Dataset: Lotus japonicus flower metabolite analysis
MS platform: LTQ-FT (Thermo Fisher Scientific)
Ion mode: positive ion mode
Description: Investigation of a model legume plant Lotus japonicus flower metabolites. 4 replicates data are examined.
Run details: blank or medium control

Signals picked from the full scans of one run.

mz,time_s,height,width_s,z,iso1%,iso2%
432.280,2080,6.9e3,26,-,-,-
294.259,2084,1.7e4,40,1,18,11
240.180,2087,7.2e4,4,-,-,-
207.157,2089,4.0e4,3,-,-,-
207.157,2091,3.9e4,3,-,-,-
329.235,2092,9.5e3,3,-,-,-
652.413,2097,8.8e3,10,-,-,-
301.206,2098,9.3e3,3,-,-,-
432.281,2098,6.1e3,9,-,-,-
240.182,2100,8.2e4,3,-,-,-
296.267,2101,1.0e4,3,-,-,-
266.228,2102,6.7e3,213,-,-,-
240.181,2104,8.3e4,3,-,-,-
611.185,2105,5.1e3,50,-,-,-
610.185,2116,1.0e4,697,-,-,-
240.179,2118,7.9e4,3,-,-,-
611.184,2118,6.4e3,9,-,-,-
296.268,2123,1.1e4,4,-,-,-
294.259,2123,1.7e4,41,-,-,-
301.204,2127,8.2e3,4,-,-,-
280.248,2128,6.5e3,44,-,-,-
329.238,2129,8.5e3,4,-,-,-
416.285,2129,5.5e3,9,-,-,-
345.232,2130,9.4e3,3,-,-,-
271.188,2130,3.7e4,3,-,-,-
241.186,2130,1.1e4,3,-,-,-
207.158,2134,4.9e4,3,-,-,-
271.188,2135,3.7e4,4,-,-,-
301.204,2135,8.8e3,3,-,-,-
432.281,2140,5.8e3,18,-,-,-
306.264,2149,8.2e3,10,-,-,-
345.231,2151,7.0e3,8,-,-,-
253.219,2154,2.0e4,3,-,-,-
329.236,2157,6.3e3,12,-,-,-
241.182,2159,1.2e4,3,-,-,-
239.149,2162,1.6e4,3,-,-,-
345.232,2163,8.5e3,3,-,-,-
432.281,2166,5.7e3,6,-,-,-
285.210,2174,1.7e4,4,-,-,-
306.264,2177,5.1e3,21,-,-,-
294.259,2177,1.5e4,22,-,-,-
250.211,2181,1.9e4,3,-,-,-
238.200,2184,1.4e4,3,-,-,-
329.236,2186,7.6e3,5,-,-,-
239.149,2188,1.4e4,3,-,-,-
252.217,2197,1.0e5,540,-,-,-
207.158,2197,5.0e4,3,-,-,-
285.209,2197,1.7e4,3,-,-,-
250.208,2200,1.8e4,3,-,-,-
250.209,2203,2.2e4,3,-,-,-
345.230,2205,7.8e3,2,-,-,-
207.159,2209,4.3e4,3,-,-,-
224.186,2210,2.0e4,158,-,-,-
306.265,2211,9.3e3,3,-,-,-
240.179,2214,7.7e4,3,-,-,-
306.265,2218,8.8e3,3,-,-,-
240.180,2221,7.7e4,3,-,-,-
296.267,2221,1.2e4,3,-,-,-
271.189,2224,3.4e4,5,-,-,-
329.236,2229,6.3e3,5,-,-,-
241.185,2234,1.2e4,3,-,-,-
240.181,2236,8.8e4,3,-,-,-
301.206,2239,9.8e3,3,-,-,-
239.149,2240,2.0e4,4,-,-,-
432.281,2241,7.0e3,3,-,-,-
329.237,2244,8.7e3,3,-,-,-
306.264,2248,8.5e3,7,-,-,-
224.186,2248,2.2e4,17,-,-,-
301.204,2251,9.9e3,2,-,-,-
212.148,2254,5.0e4,3,-,-,-
250.208,2257,1.6e4,3,-,-,-
208.040,2258,2.4e4,3,-,-,-
306.265,2261,9.7e3,2,-,-,-
432.280,2263,5.8e3,8,-,-,-
437.345,2263,5.8e3,46,-,-,-
224.186,2265,2.0e4,80,-,-,-
250.209,2269,1.7e4,3,-,-,-
611.184,2272,5.6e3,9,-,-,-
345.232,2273,5.5e3,5,-,-,-
301.206,2277,1.1e4,2,-,-,-
239.148,2278,2.2e4,3,-,-,-
252.217,2282,9.2e4,120,-,-,-
271.187,2282,3.8e4,4,-,-,-
301.206,2283,1.1e4,3,-,-,-
240.181,2286,8.9e4,3,-,-,-
266.228,2287,6.9e3,47,-,-,-
294.259,2288,1.7e4,325,-,-,-
239.150,2288,1.8e4,3,-,-,-
296.270,2290,9.4e3,2,-,-,-
240.180,2297,8.0e4,3,-,-,-
306.263,2300,8.9e3,3,-,-,-
253.219,2306,1.8e4,3,-,-,-
280.248,2306,6.3e3,10,-,-,-
238.201,2310,1.4e4,3,-,-,-
329.236,2310,8.9e3,4,-,-,-
306.265,2310,8.4e3,3,-,-,-
240.180,2312,7.9e4,3,-,-,-
240.179,2318,7.3e4,3,-,-,-
306.264,2321,8.4e3,6,-,-,-
266.228,2324,7.0e3,79,-,-,-
